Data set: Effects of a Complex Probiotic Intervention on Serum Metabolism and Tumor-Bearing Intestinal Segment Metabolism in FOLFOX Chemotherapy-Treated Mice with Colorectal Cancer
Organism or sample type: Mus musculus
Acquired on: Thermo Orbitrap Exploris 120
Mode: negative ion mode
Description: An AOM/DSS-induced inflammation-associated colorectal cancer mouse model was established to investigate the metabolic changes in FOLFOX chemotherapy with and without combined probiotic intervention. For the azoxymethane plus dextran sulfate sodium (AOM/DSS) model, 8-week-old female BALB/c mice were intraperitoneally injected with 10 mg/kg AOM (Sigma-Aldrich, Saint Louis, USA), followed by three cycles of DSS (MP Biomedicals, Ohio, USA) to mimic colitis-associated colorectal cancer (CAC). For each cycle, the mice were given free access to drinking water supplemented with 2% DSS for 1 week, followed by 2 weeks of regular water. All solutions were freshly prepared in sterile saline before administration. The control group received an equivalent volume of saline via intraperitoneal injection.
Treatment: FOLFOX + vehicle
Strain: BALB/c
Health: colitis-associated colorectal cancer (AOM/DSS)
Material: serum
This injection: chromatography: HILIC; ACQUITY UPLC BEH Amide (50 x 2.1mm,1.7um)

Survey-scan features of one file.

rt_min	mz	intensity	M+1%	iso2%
0.48	180.826	3.9e5	-	-
0.48	959.605	3.8e5	-	-
0.48	304.066	3.7e5	-	-
0.48	269.961	2.5e5	-	-
0.48	135.030	2.4e5	-	-
0.49	900.631	1.2e6	47	42
0.49	895.454	1.1e6	-	-
0.49	914.505	1.1e6	47	-
0.49	897.453	1.0e6	-	-
0.49	920.596	8.1e5	-	-
0.49	874.611	7.8e5	45	-
0.49	924.627	7.2e5	54	-
0.49	873.596	6.5e5	-	-
0.49	197.042	5.9e5	-	-
0.49	243.043	5.8e5	-	-
0.49	141.091	5.6e5	-	-
0.49	90.614	5.1e5	-	-
0.49	759.562	4.4e5	45	-
0.49	71.050	3.7e5	-	-
0.49	237.112	3.1e5	-	-
0.49	90.726	2.8e5	-	-
0.49	222.764	2.7e5	-	-
0.50	210.007	2.0e6	-	-
0.50	443.142	1.7e6	-	-
0.50	207.102	1.6e6	-	-
0.50	445.140	1.5e6	-	-
0.50	363.216	1.5e6	-	-
0.50	479.263	1.5e6	-	-
0.50	125.035	1.5e6	-	-
0.50	820.557	1.5e6	-	-
0.50	253.143	1.3e6	19	-
0.50	155.001	1.3e6	-	-
0.50	846.575	9.0e5	-	-
0.50	156.990	5.6e5	-	-
0.50	531.298	5.3e5	-	-
0.50	178.050	4.5e5	-	-
0.50	311.221	4.3e5	-	-
0.50	790.612	3.9e5	-	-
0.50	201.024	3.2e5	-	-
0.50	321.082	2.6e5	-	-
0.50	942.580	2.5e5	-	-
0.50	224.762	2.4e5	-	-
0.50	271.958	2.2e5	-	-
0.51	217.002	1.0e6	-	-
0.51	496.271	8.3e5	-	-
0.51	207.050	7.4e5	-	-
0.51	172.957	6.9e5	-	-
0.51	208.064	5.1e5	-	-
0.51	159.102	5.0e5	-	-
0.51	926.602	4.9e5	-	-
0.51	76.970	3.9e5	-	-
0.51	843.658	3.1e5	-	-
0.51	115.046	3.0e5	-	-
0.51	171.056	2.6e5	-	-
0.51	139.076	2.4e5	-	-
0.53	147.066	1.4e6	-	-
0.53	974.597	1.2e6	52	-
0.53	315.253	1.0e6	-	-
0.53	946.565	1.0e6	38	-
0.53	99.178	8.0e5	-	-
0.53	161.008	7.5e5	-	-
0.53	792.574	6.1e5	-	-
0.53	168.102	5.9e5	-	-
0.53	159.064	2.5e5	-	-
0.53	90.842	2.2e5	-	-
0.53	232.974	2.0e5	-	-
0.54	850.593	1.6e6	79	-
0.54	96.512	1.4e6	-	-
0.54	154.947	1.2e6	-	-
0.54	878.627	1.2e6	45	-
0.54	874.593	1.0e6	-	-
0.54	880.641	8.6e5	-	-
0.54	948.627	8.5e5	68	-
0.54	913.510	6.9e5	-	-
0.54	164.034	5.6e5	-	-
0.54	950.604	5.3e5	-	-
0.54	127.076	4.7e5	-	-
0.54	80.965	4.7e5	-	-
0.54	127.039	4.0e5	-	-
0.54	227.127	3.3e5	-	-
0.54	97.040	2.8e5	-	-
0.54	109.040	1.7e5	-	-
0.55	211.071	1.7e6	-	-
0.55	998.591	1.3e6	50	19
0.55	147.029	9.3e5	-	-
0.55	196.010	6.7e5	-	-
0.55	180.033	6.0e5	-	-
0.56	882.617	1.3e6	51	-
0.56	920.600	1.2e6	-	-
0.56	788.556	1.1e6	64	-
0.56	557.360	7.3e5	-	-
0.56	89.175	6.9e5	-	-
0.56	798.541	5.0e5	-	-
0.56	496.246	4.6e5	-	-
0.56	114.019	4.5e5	-	-
0.57	86.172	1.7e6	-	-
0.57	248.079	1.4e6	35	-
0.57	463.341	1.2e6	-	-
0.57	862.556	1.2e6	-	-
0.57	764.556	1.1e6	62	-
